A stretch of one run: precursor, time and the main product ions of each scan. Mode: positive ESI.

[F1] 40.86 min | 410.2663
(410.2670) 1000, (408.1901) 492, (408.3336) 238, (408.2652) 212, (121.1005) 207, (407.1818) 207, (303.2408) 187, (269.0400) 150, (380.3121) 150, (393.3537) 150, (232.9039) 98, (402.8180) 88, (343.2319) 78, (407.2973) 67

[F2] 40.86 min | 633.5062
(633.5018) 1000, (631.4537) 757, (631.4929) 409, (307.2659) 381, (349.2775) 381, (465.2684) 337, (363.2173) 304, (117.1069) 287, (114.0555) 271, (205.0490) 249, (239.1311) 249, (321.2408) 249, (357.2041) 249, (293.2152) 243, (351.2148) 243, (630.4786) 238, (329.1271) 232, (519.5424) 232, (587.4100) 232, (243.0562) 227, (352.2854) 227, (355.2745) 227, (282.2844) 221, (616.4321) 221, (628.6348) 221, (433.2511) 215, (615.3610) 215, (618.4683) 215

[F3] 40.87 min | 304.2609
(304.2617) 1000, (223.0841) 24, (291.7322) 23, (212.2321) 20, (294.2549) 20, (240.1225) 19, (139.0745) 19, (279.2417) 19, (52.9485) 19, (190.7701) 17, (232.1336) 17, (69.0005) 16, (272.8705) 15, (234.1380) 14, (195.7681) 14, (175.9971) 12, (202.0722) 12

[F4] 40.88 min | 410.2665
(410.2680) 1000, (408.2718) 271, (408.1844) 265, (407.1903) 151, (344.2671) 139, (313.8718) 136, (407.2630) 117, (254.0714) 114, (323.1860) 114, (198.0634) 95, (406.8920) 82, (326.7751) 79, (408.3497) 63, (120.0849) 25

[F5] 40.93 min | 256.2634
(256.2654) 1000, (254.1890) 126, (226.0736) 114, (254.1778) 112, (174.0893) 109, (123.1358) 102, (116.1080) 100, (169.9754) 83, (102.9502) 81, (158.0940) 78, (197.1407) 76, (187.0985) 71, (199.1144) 69, (118.0016) 64, (239.1218) 59, (159.0984) 48, (241.1992) 33

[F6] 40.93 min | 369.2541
(369.2526) 1000, (145.1008) 171, (292.1705) 165, (185.1341) 162, (83.8659) 150, (99.1338) 143, (357.0499) 143, (95.0827) 140, (367.2328) 134, (302.2338) 131, (367.1404) 128, (187.1475) 125, (261.2513) 125, (244.2639) 122, (156.1395) 115, (161.0940) 115, (285.9116) 115, (104.0672) 100, (156.0723) 97, (331.2232) 97, (367.2921) 90, (187.2319) 81, (213.9846) 81, (350.2240) 81, (329.2100) 78, (189.1609) 69, (343.2134) 59, (235.1341) 56

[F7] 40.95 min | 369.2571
(369.2554) 1000, (367.2227) 406, (184.0773) 227, (179.1722) 207, (109.0975) 199, (162.1306) 199, (366.9146) 195, (111.0339) 183, (367.2718) 183, (159.1134) 179, (172.1239) 179, (329.2098) 179, (355.0943) 179, (303.2579) 175, (212.1989) 167, (326.3040) 167, (247.0319) 155, (285.2291) 155, (189.1608) 151, (210.1872) 151, (254.2456) 151, (290.2493) 147, (193.0928) 143, (294.7598) 135, (72.0942) 131, (135.1155) 127, (311.2940) 127, (325.2414) 127

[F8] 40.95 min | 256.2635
(256.2651) 1000, (225.1414) 115, (211.1283) 112, (242.1700) 112, (167.0887) 110, (214.1212) 103, (210.1007) 98, (102.0882) 93, (231.0468) 93, (214.8203) 91, (224.1457) 70, (186.1285) 65, (183.0587) 61

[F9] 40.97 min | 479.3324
(479.3351) 1000, (439.1399) 278, (477.3033) 178, (441.1235) 157, (404.2559) 155, (441.2967) 153, (477.3319) 148, (345.2611) 141, (329.1808) 139, (403.2048) 120, (413.2915) 120, (441.1583) 120, (458.3821) 120, (475.9725) 118, (149.0782) 109, (179.0862) 109, (213.9465) 109, (438.8824) 109, (204.0872) 107, (287.0154) 107, (252.1409) 104, (459.3407) 104, (181.0165) 100, (477.2057) 97, (200.2300) 95, (376.6898) 95, (440.1419) 90, (121.0063) 88

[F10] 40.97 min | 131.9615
(130.1588) 1000, (121.9643) 352, (123.9625) 288, (84.9879) 48

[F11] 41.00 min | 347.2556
(347.2512) 1000, (309.2128) 217, (254.2358) 206, (233.1191) 201, (123.0848) 191, (333.7795) 165, (108.0281) 160, (120.1043) 160, (260.1173) 155, (237.1050) 150, (331.1503) 139, (221.8437) 113, (345.2374) 113, (211.2581) 108, (208.9834) 72

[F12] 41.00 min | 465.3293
(465.3330) 1000, (463.3751) 361, (463.2824) 283, (132.0855) 248, (159.0956) 248, (463.3319) 248, (216.1690) 235, (298.2288) 235, (174.0932) 200, (200.1004) 200, (240.2361) 200, (325.3021) 200, (434.0042) 200, (120.8991) 196, (369.2266) 196, (407.3046) 183, (447.2973) 174, (427.3259) 170, (220.0787) 165, (335.1909) 165, (446.3471) 165, (135.0530) 161, (148.8864) 161, (247.1067) 161, (405.7928) 161, (419.2280) 161, (181.0967) 156, (239.1276) 156

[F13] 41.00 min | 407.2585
(407.2621) 1000, (184.0771) 574, (405.2943) 473, (287.0591) 365, (180.1718) 351, (405.2597) 344, (405.0479) 324, (269.0463) 317, (250.1802) 311, (373.6655) 297, (389.3516) 290, (385.4642) 284, (404.3837) 277, (264.2718) 270, (303.2195) 257, (258.0940) 250, (405.1634) 250, (260.8781) 236, (378.1850) 230, (405.3882) 230, (265.2654) 223, (361.1915) 223, (405.3462) 223, (323.4001) 203, (192.8053) 196, (333.1729) 196, (140.9688) 182, (213.0572) 182

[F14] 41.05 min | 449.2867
(449.2870) 1000, (389.2667) 432, (447.2902) 284, (292.9054) 258, (447.3384) 245, (136.1209) 236, (240.1379) 223, (380.2981) 205, (390.2594) 201, (445.6885) 201, (197.0793) 197, (353.2739) 197, (379.2927) 197, (188.0984) 192, (212.0108) 192, (230.1507) 183, (187.0279) 179, (394.2300) 179, (150.0270) 175, (215.1325) 175, (317.2105) 175, (228.1328) 170, (378.1780) 157, (381.1660) 157, (403.2134) 157, (196.0727) 153, (231.1468) 153, (323.1968) 153

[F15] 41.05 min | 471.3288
(471.3314) 1000, (469.3431) 337, (468.3585) 275, (458.2890) 207, (137.0088) 199, (136.9227) 188, (332.2303) 177, (283.1506) 170, (424.2240) 170, (258.1551) 163, (314.2984) 159, (172.1163) 156, (145.1775) 152, (429.2159) 149, (159.0934) 145, (402.2395) 145, (203.1282) 138, (146.0596) 134, (189.0680) 134, (205.0889) 134, (230.1591) 134, (433.3381) 134, (469.4013) 134, (174.0893) 127, (469.1031) 123, (160.0960) 120, (373.2472) 120, (401.2518) 120

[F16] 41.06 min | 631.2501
(353.2677) 1000, (631.2490) 987, (629.4510) 635, (304.2587) 416, (537.2181) 373, (537.2642) 361, (628.8768) 343, (629.4386) 318, (321.2401) 309, (627.4161) 288, (251.3174) 245, (509.1900) 223, (354.2206) 219, (603.3078) 219, (201.0302) 215, (599.8929) 215, (337.2555) 210, (417.3329) 206, (581.2126) 197, (249.1152) 193, (628.4465) 193, (628.5103) 193, (300.1764) 189, (586.4557) 189, (536.1060) 185, (217.1705) 180, (577.3399) 180, (580.1821) 180

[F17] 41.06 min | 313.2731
(313.2729) 1000, (298.1605) 365, (151.1717) 335, (209.9912) 282, (174.0919) 265, (311.2476) 235, (70.9655) 218, (197.1323) 212, (169.1389) 194, (241.1158) 165, (311.1152) 159, (178.0240) 153, (193.1343) 135, (311.1573) 88, (127.1427) 53

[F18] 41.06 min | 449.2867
(449.2877) 1000, (389.2603) 412, (380.2887) 350, (147.1154) 252, (279.0721) 212, (390.2827) 197, (323.1966) 193, (353.2722) 190, (151.9136) 175, (446.3073) 175, (267.1966) 172, (285.2393) 172, (237.1237) 168, (447.3038) 168, (131.0636) 164, (447.3506) 164, (218.1535) 157, (226.9626) 157, (354.2666) 157, (379.2964) 153, (177.1573) 150, (297.1653) 150, (391.2082) 150, (433.2841) 150, (139.1167) 146, (235.1280) 146, (261.2287) 146, (350.3393) 146

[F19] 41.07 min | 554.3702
(554.3686) 1000, (551.3712) 540, (551.6334) 485, (105.0373) 354, (543.3929) 354, (184.0774) 329, (226.9514) 323, (353.2454) 310, (551.4504) 310, (550.6160) 298, (495.1994) 292, (466.3676) 286, (435.2279) 279, (550.5750) 279, (155.0948) 273, (347.2007) 273, (552.3966) 261, (138.0654) 255, (491.3871) 230, (534.3528) 230, (535.2820) 230, (551.3360) 224, (552.3505) 224, (302.0159) 211, (522.4704) 205, (428.2809) 199, (552.5236) 193, (237.9759) 186

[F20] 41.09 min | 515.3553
(515.3577) 1000, (513.3489) 271, (513.3090) 261, (216.1430) 206, (138.1050) 183, (215.1352) 183, (238.1384) 167, (335.1911) 160, (494.3540) 160, (98.0711) 150, (330.2354) 150, (312.2281) 147, (512.4307) 147, (189.1143) 137, (457.3395) 137, (484.2747) 134, (507.8665) 134, (513.4083) 134, (485.6895) 131, (311.2448) 127, (201.1147) 124, (204.0048) 121, (256.1073) 121, (142.9405) 111, (218.1534) 111, (512.5388) 108, (507.5618) 101, (149.0103) 98

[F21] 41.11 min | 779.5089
(779.5115) 1000, (184.0730) 705, (146.9810) 219, (777.5187) 200, (777.5597) 172, (367.1620) 151, (387.2432) 146, (721.4813) 146, (452.3320) 137, (318.2063) 125, (401.2383) 125, (446.2885) 125, (597.4936) 123, (758.8375) 123, (205.1057) 120, (777.5452) 120, (777.6043) 120, (450.2966) 118, (765.5200) 118, (576.5030) 116, (360.2360) 113, (776.5710) 113, (325.2090) 111, (414.2260) 109, (578.5443) 106, (69.0302) 104, (443.2516) 104, (531.2397) 104

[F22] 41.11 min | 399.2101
(399.2119) 1000, (106.0711) 222, (177.1730) 214, (275.0990) 187, (397.7004) 187, (136.1184) 167, (397.2483) 167, (397.2941) 167, (384.3016) 155, (149.1025) 151, (338.2019) 151, (379.0289) 151, (216.7924) 139, (256.9227) 139, (323.3000) 139, (360.2813) 139, (214.0658) 135, (232.0727) 135, (380.3077) 135, (396.3252) 135, (242.9598) 127, (391.2457) 119, (300.1520) 111, (355.2178) 111, (166.1258) 103, (379.3232) 91, (397.1651) 79, (257.0088) 63

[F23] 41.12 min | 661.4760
(659.5276) 1000, (661.4716) 583, (658.5055) 539, (659.6136) 287, (659.4709) 278, (658.6071) 248, (467.5573) 226, (200.1399) 222, (495.2510) 217, (174.0970) 213, (325.2233) 213, (659.4133) 213, (340.2459) 200, (104.9556) 196, (475.1831) 196, (155.0179) 191, (289.1489) 191, (377.2629) 191, (105.0718) 178, (158.9603) 174, (263.2544) 174, (339.2928) 174, (397.0105) 174, (411.3166) 174, (330.1775) 170, (331.2188) 170, (337.2589) 170, (218.1445) 161

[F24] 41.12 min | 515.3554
(515.3553) 1000, (287.7774) 132, (172.1134) 125, (512.3307) 122, (512.3751) 115, (248.1302) 112, (314.2521) 112, (461.4788) 110, (474.4377) 108, (481.3814) 108, (513.3623) 100, (513.4121) 100, (218.1416) 98, (203.0939) 95, (483.3121) 93, (105.0698) 90, (318.1921) 90, (352.1767) 90, (266.2933) 88, (472.1790) 88, (450.2637) 86, (371.2359) 83, (222.2736) 81, (507.2122) 81, (239.0785) 78, (510.4335) 78, (513.3176) 78, (280.2626) 76

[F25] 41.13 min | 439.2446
(439.2452) 1000, (437.2399) 313, (301.1002) 193, (158.0662) 170, (195.9303) 166, (275.1087) 162, (283.0931) 162, (372.1407) 162, (215.1233) 155, (270.0911) 155, (315.1198) 155, (109.0995) 151, (171.0816) 151, (327.1881) 151, (217.0559) 140, (220.1200) 132, (369.1730) 125, (369.2342) 125, (383.1754) 125, (421.2430) 125, (184.0906) 121, (437.3342) 121, (295.0259) 117, (403.2166) 117, (176.0654) 113, (437.2919) 113, (189.1633) 109, (226.1091) 109

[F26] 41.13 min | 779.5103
(779.5112) 1000, (184.0743) 483, (146.9829) 461, (597.4931) 301, (655.4940) 199, (721.4643) 191, (722.4799) 180, (151.1201) 177, (353.2610) 166, (449.2977) 160, (455.2997) 160, (575.4964) 160, (156.0969) 146, (777.5413) 146, (407.1922) 141, (448.2970) 141, (453.3327) 141, (469.0031) 138, (475.3129) 138, (454.3623) 132, (448.2484) 126, (568.5081) 126, (667.9418) 126, (345.2018) 124, (449.2512) 121, (141.1649) 118, (183.8020) 118, (394.0831) 118

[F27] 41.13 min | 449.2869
(449.2896) 1000, (353.2651) 309, (222.1608) 186, (447.4571) 173, (66.0149) 169, (371.8453) 166, (218.1552) 159, (163.1501) 156, (299.1706) 153, (433.2379) 153, (179.1427) 149, (354.0490) 146, (369.3030) 142, (403.0728) 142, (214.1239) 139, (381.2545) 139, (441.6783) 139, (205.0828) 136, (197.1069) 132, (447.3793) 132, (329.2456) 119, (335.2127) 119, (446.3079) 115, (237.1050) 112, (187.0357) 108, (337.1454) 108, (411.2559) 108, (447.2640) 108

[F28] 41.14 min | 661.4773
(661.4733) 1000, (659.5190) 959, (658.5159) 364, (659.4462) 357, (659.3990) 334, (658.4804) 242, (283.8633) 234, (215.0737) 208, (658.4236) 201, (247.8294) 197, (333.0858) 190, (641.4424) 190, (308.0876) 186, (373.2271) 186, (177.0485) 182, (332.2260) 182, (657.5854) 182, (377.2465) 178, (420.2385) 178, (319.2145) 175, (495.4421) 171, (328.2394) 167, (315.1984) 164, (137.1319) 160, (329.1662) 160, (461.2028) 160, (372.8431) 156, (405.2320) 156

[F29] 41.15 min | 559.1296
(559.1298) 1000, (557.4255) 201, (557.3800) 157, (202.1177) 107, (207.1072) 97, (146.1205) 94, (217.1482) 82, (452.2492) 82, (556.5218) 82, (235.1612) 80, (335.0670) 79, (530.3000) 77, (259.8511) 75, (301.2866) 75, (233.1768) 74, (262.2484) 74, (299.1844) 74, (367.2266) 74, (488.3094) 74, (544.4908) 74, (555.8510) 74, (556.4202) 74, (557.3424) 72, (408.2444) 70, (449.3397) 70, (71.9743) 69, (133.0106) 69, (351.1881) 69

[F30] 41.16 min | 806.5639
(803.5594) 1000, (806.5633) 993, (184.0728) 623, (804.5648) 461, (146.9837) 420, (623.4990) 406, (353.2659) 402, (523.3304) 266, (263.2381) 262, (147.1079) 259, (747.4916) 241, (473.4328) 217, (803.5004) 217, (803.6321) 210, (637.2903) 199, (283.0161) 192, (300.8586) 192, (472.2219) 189, (737.5082) 178, (792.0050) 178, (125.0165) 168, (638.3904) 168, (95.0845) 164, (624.5171) 164, (110.0802) 161, (801.4647) 161, (601.5202) 157, (647.4376) 157

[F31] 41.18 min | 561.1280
(559.1328) 1000, (561.1313) 478, (559.3786) 442, (558.4725) 72, (188.1472) 70, (554.0803) 63, (284.1819) 61, (523.2795) 59, (229.8300) 55, (261.1835) 53, (498.8793) 53, (544.4918) 52, (247.0411) 51, (559.2293) 49, (396.2342) 48, (439.2159) 48, (559.4754) 48, (111.1156) 47, (241.1249) 46, (386.1989) 46, (558.3958) 46, (516.3867) 45, (405.3363) 44, (543.3553) 44, (558.3582) 42, (558.4373) 42, (204.1412) 41, (262.2477) 41

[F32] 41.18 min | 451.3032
(451.3028) 1000, (449.2862) 338, (449.3327) 285, (369.2917) 256, (354.2925) 246, (152.0753) 242, (133.0473) 237, (353.2701) 237, (389.2576) 237, (449.2112) 232, (163.1197) 213, (390.2635) 203, (448.3118) 198, (319.1579) 184, (449.4791) 184, (205.0459) 174, (218.1710) 174, (349.1004) 174, (382.1874) 159, (391.2816) 150, (408.3170) 150, (433.3210) 150, (218.1475) 145, (286.1871) 145, (294.0737) 145, (433.2382) 145, (448.0887) 145, (143.8241) 135

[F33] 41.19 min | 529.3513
(529.3549) 1000, (527.3619) 440, (512.3359) 333, (218.1245) 280, (383.2496) 271, (514.3350) 271, (176.1077) 261, (526.3140) 251, (513.3314) 246, (527.3028) 232, (163.1121) 227, (526.4032) 227, (129.9918) 222, (217.1402) 222, (411.3651) 222, (416.3146) 213, (526.1041) 213, (527.4173) 198, (251.1281) 193, (508.4044) 193, (526.3680) 193, (303.1296) 184, (497.3523) 179, (219.1798) 169, (353.2675) 169, (400.2384) 169, (489.3343) 164, (219.0974) 159

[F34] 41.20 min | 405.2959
(405.2978) 1000, (184.0718) 261, (343.2314) 241, (269.0351) 236, (277.1943) 221, (320.1036) 211, (402.2986) 211, (262.1711) 201, (403.2949) 201, (264.2621) 186, (248.3087) 171, (323.1426) 171, (157.1000) 166, (402.3265) 166, (337.1930) 161, (225.1143) 146, (376.2304) 136, (347.2521) 121, (367.1848) 45, (347.2151) 40

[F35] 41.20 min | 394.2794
(394.2748) 1000, (110.0609) 851, (291.0696) 523, (310.2165) 458, (335.1763) 458, (391.2534) 430, (95.0826) 393, (392.3400) 383, (379.3153) 374, (392.2612) 365, (392.2975) 365, (246.1478) 327, (365.1942) 308, (213.1268) 299, (187.1445) 290, (203.1590) 290, (348.7474) 290, (299.1672) 280, (375.1510) 280, (168.8646) 271, (337.1893) 252, (348.2387) 252, (375.3128) 224, (110.1219) 215, (153.1711) 168, (262.2033) 168, (353.2524) 131, (391.3321) 131

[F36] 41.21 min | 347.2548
(347.2565) 1000, (313.2690) 512, (314.2872) 446, (158.0737) 413, (289.1454) 405, (192.1431) 298, (345.2647) 298, (288.1554) 289, (285.2692) 264, (239.2368) 248, (294.0941) 248, (345.2408) 240, (345.4014) 141, (314.2555) 124, (305.2386) 99, (339.1278) 50

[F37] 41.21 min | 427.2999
(427.2995) 1000, (425.3111) 956, (337.6789) 518, (425.2766) 509, (193.1728) 491, (425.2130) 491, (405.7167) 455, (149.0442) 411, (415.2400) 384, (370.1176) 375, (400.2945) 375, (168.0308) 366, (187.0928) 366, (361.1991) 348, (425.2963) 348, (411.3488) 339, (385.2412) 330, (409.3021) 330, (312.2912) 322, (386.9065) 303, (400.0478) 303, (425.3629) 295, (165.0917) 286, (253.1587) 277, (404.3477) 277, (383.2728) 259, (197.1349) 250, (146.0653) 188

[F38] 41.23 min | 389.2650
(389.2682) 1000, (279.1580) 249, (259.1590) 182, (117.0699) 172, (149.0247) 172, (204.9603) 172, (355.7875) 163, (261.1865) 153, (387.2507) 153, (373.3079) 144, (387.2945) 129, (108.0446) 115, (358.1926) 115

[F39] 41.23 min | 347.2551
(347.2588) 1000, (345.2372) 361, (202.7623) 220, (318.2131) 215, (225.0844) 204, (252.0175) 173, (307.1736) 162, (313.2689) 147, (330.2784) 147, (187.0955) 141, (194.2274) 31

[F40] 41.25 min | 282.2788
(280.1672) 1000, (282.2805) 797, (248.1507) 719, (135.1154) 680, (237.1112) 633, (265.2554) 430, (253.1555) 391, (266.2575) 383, (134.0963) 375, (181.1502) 375, (181.1957) 375, (243.2326) 375, (250.1206) 375, (265.1520) 352, (195.1043) 344, (251.1204) 344, (226.2150) 336, (247.2349) 336, (263.2414) 336, (264.1393) 336, (133.1023) 328, (209.1214) 320, (194.1831) 273, (139.1165) 266, (194.0999) 266, (224.0770) 258, (248.1238) 258, (255.1563) 250

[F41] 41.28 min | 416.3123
(416.3117) 1000, (414.2937) 328, (353.2638) 242, (413.2817) 191, (414.3447) 162, (150.0495) 150, (121.1026) 143, (141.1532) 140, (267.9741) 137, (163.0741) 134, (247.2006) 134, (413.3412) 121, (349.2009) 118, (325.1588) 102, (155.0824) 99, (386.2029) 96, (295.8945) 92, (413.1258) 92, (138.9384) 89, (341.2594) 89, (275.1617) 86, (357.1811) 86, (104.8742) 80, (231.7790) 76, (51.9172) 73, (397.8235) 70

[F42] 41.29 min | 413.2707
(411.2440) 1000, (211.1600) 881, (233.0851) 830, (289.1477) 796, (326.2177) 763, (213.1618) 745, (344.1866) 745, (191.1024) 644, (328.1821) 644, (374.3158) 627, (411.3571) 627, (331.2953) 610, (150.0624) 593, (270.1632) 593, (320.2853) 593, (250.1268) 576, (322.1782) 576, (326.1638) 576, (396.2461) 576, (309.2515) 559, (411.3189) 559, (408.1925) 542, (314.1499) 491, (411.0949) 491, (347.1967) 475, (410.2807) 407, (374.2811) 390, (377.2923) 390

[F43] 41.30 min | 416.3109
(416.3134) 1000, (413.2738) 240, (414.2825) 151, (133.0359) 137, (109.0747) 131, (186.9352) 120, (137.0575) 115, (244.1332) 112, (304.3569) 109, (136.0767) 106, (185.0744) 106, (408.2086) 106, (353.2714) 103, (223.7558) 98, (373.1931) 98, (376.3503) 98, (251.9420) 95, (270.2809) 95, (414.3302) 87, (135.1155) 84, (273.1102) 84, (266.9527) 81, (293.2899) 81, (329.2098) 78, (389.2420) 78, (375.1629) 70, (412.2249) 64, (180.0865) 56

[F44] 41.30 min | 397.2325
(397.2336) 1000, (395.2581) 685, (394.2837) 213, (342.2485) 209, (350.2052) 201, (289.7277) 189, (110.0623) 185, (257.1907) 181, (395.2870) 177, (212.0164) 173, (135.1109) 169, (144.1392) 169, (356.2646) 169, (246.8100) 161, (299.9592) 161, (338.1911) 157, (380.3079) 157, (138.1050) 150, (173.1143) 150, (117.0722) 146, (296.1101) 146, (380.3583) 142, (273.1562) 138, (283.0332) 138, (357.2075) 138, (105.0678) 130, (284.0915) 130, (156.1369) 110

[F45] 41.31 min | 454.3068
(454.3055) 1000, (451.2932) 280, (451.3350) 273, (452.3034) 254, (452.3490) 212, (195.1045) 201, (452.1836) 201, (187.0304) 186, (405.0883) 182, (452.4147) 182, (385.1835) 174, (258.1102) 170, (410.1277) 170, (449.9179) 170, (172.1135) 167, (271.2366) 144, (353.2911) 144, (413.2634) 144, (117.9476) 136, (173.1196) 136, (290.0223) 133, (244.1518) 129, (355.2667) 129, (411.2402) 129, (199.9543) 125, (353.2648) 125, (400.1874) 125, (451.2577) 125

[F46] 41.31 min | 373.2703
(373.2697) 1000, (371.1593) 316, (299.0574) 194, (371.1901) 186, (286.0157) 178, (268.9778) 158, (335.2786) 158, (217.1382) 150, (141.0847) 146, (371.3033) 146, (206.1925) 138, (119.0821) 134, (301.2075) 134, (245.7518) 130, (319.1616) 126, (304.2424) 107, (358.1328) 107, (360.2286) 107, (256.2665) 95, (283.2708) 91, (69.9854) 87, (369.4180) 55, (316.2368) 47, (329.2639) 47

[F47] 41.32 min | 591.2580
(591.2612) 1000, (589.4238) 631, (487.2442) 246, (532.2904) 242, (532.2493) 193, (589.3118) 180, (473.2344) 178, (531.2370) 172, (588.3726) 156, (589.4880) 123, (340.1728) 121, (503.2383) 113, (588.5538) 111, (211.0127) 107, (580.9056) 107, (387.1926) 104, (459.2216) 104, (278.1558) 102, (309.1642) 102, (221.1129) 100, (554.3638) 96, (215.0274) 94, (240.1439) 94, (290.1951) 94, (498.9463) 94, (527.2593) 94, (410.2044) 92, (424.6540) 92

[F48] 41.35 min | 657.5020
(657.5060) 1000, (655.4382) 948, (325.2131) 486, (654.4649) 178, (413.2595) 168, (330.2754) 166, (326.2158) 130, (623.4441) 128, (381.2318) 117, (327.2137) 113, (375.2531) 107, (650.1134) 107, (497.3793) 105, (357.1888) 103, (373.4545) 103, (251.0936) 99, (376.2309) 99, (490.7524) 99, (214.1562) 96, (594.6772) 96, (620.3887) 96, (325.7367) 94, (551.8498) 94, (631.3752) 94, (319.2256) 92, (438.2872) 92, (279.1186) 90, (414.3519) 90

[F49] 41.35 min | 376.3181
(376.3192) 1000, (374.2782) 287, (148.9764) 230, (336.0926) 211, (116.0535) 208, (264.1558) 181, (110.1346) 174, (257.0186) 166, (144.0986) 162, (172.1148) 158, (245.1350) 158, (373.2816) 155, (268.0165) 151, (331.1797) 151, (319.1901) 147, (267.1609) 143, (362.1679) 143, (374.6508) 143, (349.3051) 140, (357.3129) 140, (188.1037) 136, (190.0894) 117, (337.2701) 117, (346.1489) 113, (335.1986) 106, (348.1946) 106, (286.0292) 102, (310.7294) 94

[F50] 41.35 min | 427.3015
(427.3030) 1000, (425.2894) 365, (425.3384) 325, (321.3114) 284, (424.7893) 269, (258.1891) 259, (147.1154) 254, (151.0128) 254, (425.7080) 249, (351.2781) 244, (400.2159) 239, (424.4164) 239, (175.1247) 223, (149.0445) 218, (136.1232) 213, (137.0809) 213, (179.1190) 213, (325.1626) 213, (342.2045) 213, (359.1801) 208, (409.3589) 203, (312.2845) 198, (424.2972) 198, (425.2157) 198, (350.7340) 193, (384.3604) 193, (173.1301) 188, (383.1721) 188

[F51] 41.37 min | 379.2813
(379.2829) 1000, (377.3172) 81, (376.3176) 73, (377.2629) 62, (317.2036) 47, (362.2060) 44, (376.7831) 43, (126.9926) 42, (286.0227) 42, (288.0378) 42, (338.0818) 41, (105.0903) 39, (313.2028) 39, (198.0467) 38, (336.0838) 38, (328.1429) 37, (171.9702) 34, (172.1163) 33, (339.2640) 32, (270.0230) 27, (254.0936) 26, (174.9986) 24, (360.1611) 24, (327.1097) 23, (335.2098) 21, (261.9044) 20, (377.1654) 20

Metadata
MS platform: maXis
Sample: material: plant feed; dose: 10 mg per 100 uL; run type: medium control
Data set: Autism MIA mouse model 20140808
